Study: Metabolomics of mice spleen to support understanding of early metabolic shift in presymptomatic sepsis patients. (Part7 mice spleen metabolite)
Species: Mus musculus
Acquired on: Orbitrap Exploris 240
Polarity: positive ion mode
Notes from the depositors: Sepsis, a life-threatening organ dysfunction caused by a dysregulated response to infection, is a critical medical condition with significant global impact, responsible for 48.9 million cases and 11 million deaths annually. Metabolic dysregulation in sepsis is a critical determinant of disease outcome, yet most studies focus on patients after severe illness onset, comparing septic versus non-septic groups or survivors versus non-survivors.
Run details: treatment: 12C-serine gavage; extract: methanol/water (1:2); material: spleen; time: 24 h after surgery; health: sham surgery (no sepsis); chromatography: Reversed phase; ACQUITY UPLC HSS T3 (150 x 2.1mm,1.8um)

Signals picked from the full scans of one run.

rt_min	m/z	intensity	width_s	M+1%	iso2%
5.73	317.161	1.8e5	3	-	-
5.73	783.444	1.8e5	3	-	-
5.73	959.548	1.6e5	3	-	-
5.73	786.647	1.4e5	3	-	-
5.73	228.134	1.3e5	3	-	-
5.73	972.812	1.0e5	3	-	-
5.75	442.267	1.1e6	3	52	-
5.75	607.327	9.1e5	3	81	-
5.75	286.176	6.0e5	3	-	-
5.75	606.992	4.0e5	3	-	-
5.75	384.772	3.8e5	3	52	-
5.75	455.747	2.8e5	2	37	-
5.75	652.710	2.1e5	3	105	-
5.75	65.559	1.7e5	3	-	-
5.75	784.446	1.5e5	3	-	-
5.75	256.850	1.5e5	2	-	-
5.75	630.684	1.4e5	3	-	-
5.75	373.281	1.3e5	4	-	-
5.75	485.235	1.2e5	3	-	-
5.75	455.495	1.2e5	3	-	-
5.76	800.261	1.2e6	3	-	-
5.76	799.459	9.8e5	3	53	-
5.76	442.518	9.4e5	3	-	-
5.76	596.681	4.2e5	3	80	-
5.76	666.717	3.7e5	3	-	-
5.76	666.550	3.5e5	3	89	-
5.76	300.202	3.1e5	3	-	-
5.76	804.054	3.1e5	3	-	-
5.76	883.527	3.1e5	3	97	-
5.76	804.255	3.0e5	3	-	-
5.76	810.643	2.6e5	3	-	-
5.76	275.124	2.3e5	3	-	-
5.76	443.019	2.2e5	3	-	-
5.76	810.844	2.2e5	3	-	-
5.76	582.300	2.2e5	3	-	-
5.76	804.457	2.0e5	3	-	-
5.76	614.654	2.0e5	3	-	-
5.76	788.650	1.8e5	3	-	-
5.76	803.854	1.7e5	3	-	-
5.76	810.242	1.7e5	3	-	-
